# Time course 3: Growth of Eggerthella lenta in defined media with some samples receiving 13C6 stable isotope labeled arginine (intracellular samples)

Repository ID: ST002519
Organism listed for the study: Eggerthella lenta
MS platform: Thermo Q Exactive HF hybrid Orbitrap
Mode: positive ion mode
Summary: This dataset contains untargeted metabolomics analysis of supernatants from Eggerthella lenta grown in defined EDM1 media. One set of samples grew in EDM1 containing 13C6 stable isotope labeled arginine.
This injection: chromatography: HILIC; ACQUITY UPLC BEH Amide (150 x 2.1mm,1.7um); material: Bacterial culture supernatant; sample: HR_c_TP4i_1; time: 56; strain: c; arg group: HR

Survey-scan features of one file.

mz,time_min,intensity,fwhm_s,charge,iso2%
78.0422,5.60,4.8e4,12,-,-
184.1813,5.60,4.6e4,26,-,-
170.1175,5.60,4.4e4,75,-,-
237.2324,5.60,4.3e4,5,-,-
60.0576,5.61,1.2e5,27,-,-
146.1177,5.61,8.4e4,5,-,-
76.0781,5.61,8.0e4,3,-,-
214.2047,5.61,5.2e4,22,-,-
606.3701,5.61,5.1e4,7,-,-
536.1654,5.61,4.6e4,3,-,-
213.1240,5.61,4.2e4,3,-,-
214.1089,5.62,3.8e5,7,1,-
141.9524,5.62,1.1e5,19,-,-
214.0568,5.62,8.3e4,3,-,-
214.1260,5.62,8.0e4,15,-,-
112.0757,5.62,5.4e4,6,-,-
628.3832,5.64,4.6e4,18,-,-
196.1614,5.65,2.3e5,22,-,-
562.3436,5.65,4.9e4,20,-,-
134.1111,5.66,5.0e5,4,-,-
60.0639,5.66,3.9e5,24,-,-
136.1115,5.66,1.4e5,4,-,-
112.0870,5.66,1.2e5,4,-,-
60.0576,5.66,1.1e5,5,-,-
182.9777,5.66,5.6e4,5,-,-
99.0136,5.67,6.1e4,3,-,-
116.1004,5.67,4.6e4,4,-,-
214.1121,5.68,2.9e5,12,-,-
256.1006,5.68,5.9e4,5,-,-
200.0743,5.69,5.4e4,13,-,-
104.1071,5.70,2.2e5,4,-,-
285.2016,5.70,1.5e5,3,-,-
241.2280,5.70,5.5e4,17,-,-
178.0353,5.70,4.0e4,46,-,-
198.1769,5.71,2.6e5,4,-,-
215.1041,5.71,1.0e5,5,-,-
198.1952,5.71,7.6e4,5,-,-
240.2068,5.71,6.0e4,16,-,-
77.0389,5.72,6.5e5,3,-,-
214.0706,5.72,3.9e5,11,-,-
197.1679,5.72,9.1e4,33,-,-
77.0374,5.72,9.0e4,24,-,-
355.8768,5.72,6.4e4,72,-,-
99.0138,5.72,5.8e4,12,-,-
313.1434,5.72,5.7e4,28,-,-
223.0543,5.72,4.7e4,19,-,-
214.1481,5.73,3.3e5,8,1,-
214.0298,5.73,2.4e5,4,-,-
214.0603,5.73,1.0e5,9,-,-
214.0536,5.73,6.0e4,8,-,-
196.1447,5.73,4.2e4,4,-,-
214.1518,5.74,1.2e5,6,-,-
196.1550,5.74,9.1e4,17,-,-
112.0506,5.74,3.9e4,6,-,-
241.2039,5.75,4.8e5,5,2,-
223.1503,5.75,1.1e5,3,-,-
141.9651,5.75,8.7e4,11,-,-
576.3693,5.75,4.0e4,8,-,-
74.0942,5.77,7.5e4,3,-,-
214.1395,5.77,6.6e4,10,-,-
214.0328,5.78,3.3e5,18,-,-
258.1270,5.78,8.7e4,37,-,-
584.3568,5.78,5.9e4,20,-,-
158.0195,5.78,5.3e4,20,-,-
239.1494,5.78,4.3e4,4,-,-
117.1104,5.78,3.9e4,41,-,-
196.1199,5.79,7.1e4,22,-,-
214.0493,5.79,6.2e4,12,-,-
324.1841,5.79,4.6e4,25,-,-
150.1275,5.79,4.0e4,11,-,-
74.0602,5.81,2.8e5,5,-,-
198.1768,5.81,2.7e5,8,-,-
214.1441,5.81,2.3e5,4,-,-
214.0637,5.81,2.0e5,10,-,-
214.1190,5.81,1.3e5,8,-,-
214.0568,5.81,1.0e5,6,-,-
231.1029,5.81,5.9e4,18,-,-
115.0948,5.81,4.5e4,9,-,-
152.0707,5.81,4.1e4,5,-,-
143.9592,5.82,1.8e5,22,-,-
214.1333,5.82,4.5e4,11,-,-
227.2195,5.82,4.1e4,31,-,-
162.1126,5.83,5.4e5,5,1,-
196.1560,5.83,9.2e4,5,-,-
214.1259,5.83,8.8e4,6,-,-
208.1810,5.83,6.3e4,26,-,-
158.0347,5.83,4.1e4,12,-,-
194.1180,5.83,4.0e4,5,-,-
214.0347,5.84,2.3e5,7,-,-
294.1734,5.84,5.3e4,21,-,-
157.0973,5.84,5.2e4,15,-,-
234.9561,5.84,4.1e4,20,-,-
196.2199,5.86,7.1e4,22,-,-
182.9758,5.86,5.9e4,11,-,-
446.2597,5.86,5.4e4,6,-,-
196.1492,5.86,4.7e4,13,-,-
402.2336,5.87,7.8e4,4,-,-
77.0389,5.88,6.5e5,5,1,-
358.2074,5.88,1.0e5,6,-,-
214.1225,5.88,8.0e4,7,-,-
214.0534,5.88,6.3e4,4,-,-
118.0678,5.88,5.3e4,4,-,-
343.2120,5.88,4.5e4,80,-,-
235.1188,5.89,2.8e5,4,-,-
234.1152,5.89,6.9e4,77,-,-
186.1129,5.91,5.5e4,4,-,-
78.0420,5.91,4.0e4,4,-,-
112.0506,5.91,3.8e4,7,-,-
214.1189,5.92,7.9e4,2,-,-
196.1176,5.92,5.7e4,5,-,-
161.0922,5.92,5.1e4,3,-,-
214.2033,5.92,5.0e4,13,-,-
314.1809,5.94,1.7e5,5,-,-
354.9324,5.94,3.8e4,12,-,-
214.9772,5.95,1.1e5,8,-,-
214.2116,5.95,5.2e4,33,-,-
213.9700,5.95,4.5e4,7,-,-
272.1432,5.95,4.0e4,20,-,-
213.2073,5.96,1.1e5,15,-,-
74.1087,5.96,4.5e4,9,-,-
159.0265,5.96,4.3e4,4,-,-
223.0543,5.96,4.1e4,60,-,-
75.0999,5.97,6.0e5,4,-,-
98.5121,5.97,3.2e5,13,-,-
222.1488,5.97,6.7e4,12,-,-
213.9755,5.97,5.3e4,69,-,-
182.9948,5.97,5.2e4,5,-,-
215.1032,5.98,1.2e5,35,-,-
215.1051,5.98,1.2e5,36,-,-
198.1955,5.98,8.9e4,35,-,-
219.0481,5.98,5.7e4,62,-,-
141.9651,5.98,5.1e4,5,-,-
540.3310,5.98,4.7e4,13,-,-
200.9722,5.98,4.0e4,13,-,-
159.1493,5.99,7.1e4,5,-,-
196.1559,5.99,6.7e4,5,-,-
322.1939,5.99,5.3e4,5,-,-
226.0903,6.01,9.4e4,4,-,-
78.0422,6.01,4.9e4,5,-,-
196.1864,6.01,4.0e4,8,-,-
195.1232,6.02,5.7e4,43,-,-
90.0550,6.03,4.1e5,94,-,-
214.0324,6.03,3.0e5,5,-,-
120.0656,6.03,2.0e5,128,-,-
120.1036,6.03,1.8e5,43,-,-
196.1792,6.03,1.7e5,23,-,-
265.1773,6.03,8.0e4,34,-,-
196.1523,6.03,6.8e4,15,-,-
160.1163,6.03,4.1e4,6,-,-
106.0499,6.03,3.8e4,8,-,-
197.1681,6.03,1.1e5,29,-,-
214.0547,6.03,8.1e4,9,-,-
214.0601,6.03,6.6e4,8,-,-
233.1219,6.03,6.3e4,49,-,-
144.1384,6.03,3.9e4,17,-,-
159.0266,6.04,4.7e4,11,-,-
140.9963,6.06,1.2e5,5,-,-
60.0576,6.06,1.1e5,14,-,-
273.2071,6.06,7.2e4,3,-,-
214.1292,6.06,6.2e4,10,-,-
196.2224,6.06,5.2e4,9,-,-
213.9662,6.06,4.3e4,3,-,-
198.1768,6.07,2.5e5,15,-,-
194.1387,6.07,4.9e4,21,-,-
224.1283,6.08,2.9e5,4,-,-
214.0294,6.08,2.5e5,15,1,-
95.0492,6.08,1.9e5,101,-,-
90.0914,6.08,1.1e5,9,-,-
119.0856,6.08,7.6e4,243,-,-
114.1278,6.08,5.9e4,33,-,-
214.1439,6.09,2.1e5,7,-,-
196.1529,6.09,6.7e4,6,-,-
74.0847,6.09,5.6e4,13,-,-
239.1494,6.09,5.0e4,10,-,-
228.2320,6.09,4.9e4,49,-,-
354.7694,6.09,4.8e4,29,-,-
216.1603,6.09,4.1e4,7,-,-
462.1469,6.09,3.9e4,35,-,-
235.1186,6.10,9.4e4,3,-,-
231.1300,6.10,6.9e4,23,-,-
196.1803,6.11,1.7e5,26,-,-
196.1179,6.11,6.1e4,7,-,-
158.0196,6.11,5.0e4,11,-,-
198.1961,6.12,7.4e4,11,-,-
362.7595,6.13,1.7e5,3,2,-
214.1231,6.14,9.5e4,8,-,-
242.1761,6.14,8.4e4,6,-,-
140.0899,6.15,5.6e5,3,-,-
214.9729,6.15,1.6e5,3,-,-
213.2116,6.15,1.4e5,3,-,-
158.0349,6.15,4.0e4,6,-,-
60.0558,6.16,4.5e5,14,-,-
384.7724,6.16,4.3e5,5,2,-
73.0761,6.16,3.2e5,27,-,-
214.0341,6.16,3.2e5,14,-,-
256.8510,6.16,1.5e5,5,3,-
526.3615,6.16,8.1e4,4,2,-
120.1018,6.17,2.8e5,3,-,-
198.1768,6.17,2.4e5,21,-,-
88.0951,6.17,1.0e5,51,-,-
